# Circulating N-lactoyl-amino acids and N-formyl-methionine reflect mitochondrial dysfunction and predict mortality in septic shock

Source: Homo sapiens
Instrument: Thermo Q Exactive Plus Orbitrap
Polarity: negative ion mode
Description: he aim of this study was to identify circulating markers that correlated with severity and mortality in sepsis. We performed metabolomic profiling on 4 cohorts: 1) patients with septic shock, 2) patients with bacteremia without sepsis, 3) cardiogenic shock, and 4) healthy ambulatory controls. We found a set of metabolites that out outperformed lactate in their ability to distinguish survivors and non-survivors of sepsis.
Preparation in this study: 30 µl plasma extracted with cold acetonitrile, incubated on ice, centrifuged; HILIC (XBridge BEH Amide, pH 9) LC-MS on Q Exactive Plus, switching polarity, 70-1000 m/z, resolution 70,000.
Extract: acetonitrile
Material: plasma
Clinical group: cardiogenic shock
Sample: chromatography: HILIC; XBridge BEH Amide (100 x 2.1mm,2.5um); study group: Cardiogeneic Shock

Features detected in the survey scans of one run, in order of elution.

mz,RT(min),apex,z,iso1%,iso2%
188.939,6.44,4.0e4,-,-,-
127.924,6.44,3.7e4,-,-,-
125.036,6.44,3.5e4,-,-,-
334.126,6.44,3.2e4,-,-,-
507.215,6.44,3.1e4,-,-,-
178.072,6.44,3.0e4,-,-,-
469.029,6.44,2.5e4,-,-,-
353.149,6.46,5.1e5,-,-,-
185.076,6.46,4.1e5,-,-,-
285.990,6.46,2.0e5,1,9,-
229.094,6.46,1.6e5,-,-,-
251.097,6.46,9.6e4,-,-,-
450.980,6.46,9.0e4,-,-,-
434.949,6.46,8.2e4,-,-,-
335.139,6.46,6.8e4,-,-,-
352.146,6.46,6.3e4,-,-,-
499.219,6.46,5.9e4,-,-,-
123.048,6.46,5.5e4,-,-,-
516.952,6.46,5.5e4,-,-,-
297.103,6.46,5.3e4,-,-,-
288.998,6.46,4.7e4,-,-,-
344.958,6.46,4.5e4,-,-,-
310.935,6.46,4.3e4,-,-,-
392.939,6.46,4.2e4,-,-,-
384.951,6.46,3.6e4,-,-,-
162.960,6.46,3.5e4,-,-,-
149.045,6.46,3.4e4,-,-,-
247.985,6.46,3.1e4,-,-,-
123.020,6.46,3.0e4,-,-,-
89.043,6.46,2.5e4,-,-,-
96.958,6.48,4.6e5,-,-,-
416.145,6.48,3.2e5,-,-,-
196.994,6.48,1.3e5,-,-,-
352.946,6.48,9.7e4,-,-,-
220.945,6.48,8.3e4,-,-,-
173.958,6.48,8.1e4,-,-,-
435.152,6.48,6.3e4,-,-,-
193.035,6.48,5.4e4,-,-,-
146.966,6.48,4.7e4,-,-,-
302.948,6.48,4.6e4,-,-,-
426.961,6.48,4.4e4,-,-,-
415.142,6.48,4.3e4,-,-,-
101.981,6.48,4.1e4,-,-,-
598.956,6.48,3.2e4,-,-,-
122.036,6.48,3.1e4,-,-,-
368.920,6.48,2.8e4,-,-,-
344.006,6.51,4.4e5,-,-,-
166.013,6.51,1.4e5,-,-,-
165.005,6.51,6.9e4,-,-,-
365.988,6.51,6.8e4,-,-,-
114.980,6.51,5.8e4,-,-,-
296.086,6.51,4.7e4,-,-,-
135.971,6.51,3.0e4,-,-,-
274.105,6.53,3.9e5,1,9,-
261.073,6.53,2.0e5,-,-,-
79.957,6.53,1.1e5,-,-,-
297.042,6.53,4.7e4,-,-,-
137.996,6.53,4.2e4,-,-,-
126.020,6.53,2.8e4,-,-,-
178.963,6.55,5.0e5,-,-,-
218.905,6.55,2.9e5,-,-,-
411.020,6.55,2.2e5,1,22,15
114.933,6.55,2.0e5,-,-,-
402.805,6.55,1.5e5,-,-,-
544.736,6.55,1.0e5,-,-,-
433.002,6.55,9.3e4,-,-,-
95.952,6.55,6.0e4,-,-,-
180.943,6.55,5.6e4,-,-,-
552.951,6.55,5.1e4,-,-,-
110.036,6.55,4.1e4,-,-,-
134.895,6.55,3.7e4,-,-,-
129.031,6.55,2.7e4,-,-,-
92.975,6.55,2.5e4,-,-,-
238.892,6.57,5.9e5,-,-,-
336.859,6.57,5.9e5,-,-,-
97.960,6.57,5.9e5,-,-,-
88.988,6.57,4.8e5,-,-,-
260.873,6.57,4.6e5,-,-,-
196.885,6.57,4.6e5,-,-,-
176.934,6.57,3.3e5,-,-,-
175.937,6.57,3.2e5,-,-,-
456.808,6.57,2.8e5,-,-,-
358.841,6.57,2.6e5,-,-,-
478.790,6.57,2.0e5,-,-,-
380.823,6.57,1.8e5,-,-,-
230.031,6.57,1.5e5,-,-,-
232.883,6.57,1.3e5,-,-,-
134.916,6.57,1.3e5,-,-,-
120.938,6.57,1.2e5,-,-,-
116.983,6.57,1.1e5,-,-,-
500.771,6.57,1.0e5,-,-,-
522.754,6.57,8.2e4,-,-,-
254.866,6.57,6.9e4,-,-,-
338.854,6.57,6.6e4,-,-,-
530.970,6.57,6.5e4,-,-,-
136.953,6.57,6.2e4,-,-,-
331.839,6.57,6.1e4,-,-,-
142.051,6.57,5.5e4,-,-,-
240.887,6.57,5.2e4,-,-,-
396.797,6.57,5.2e4,-,-,-
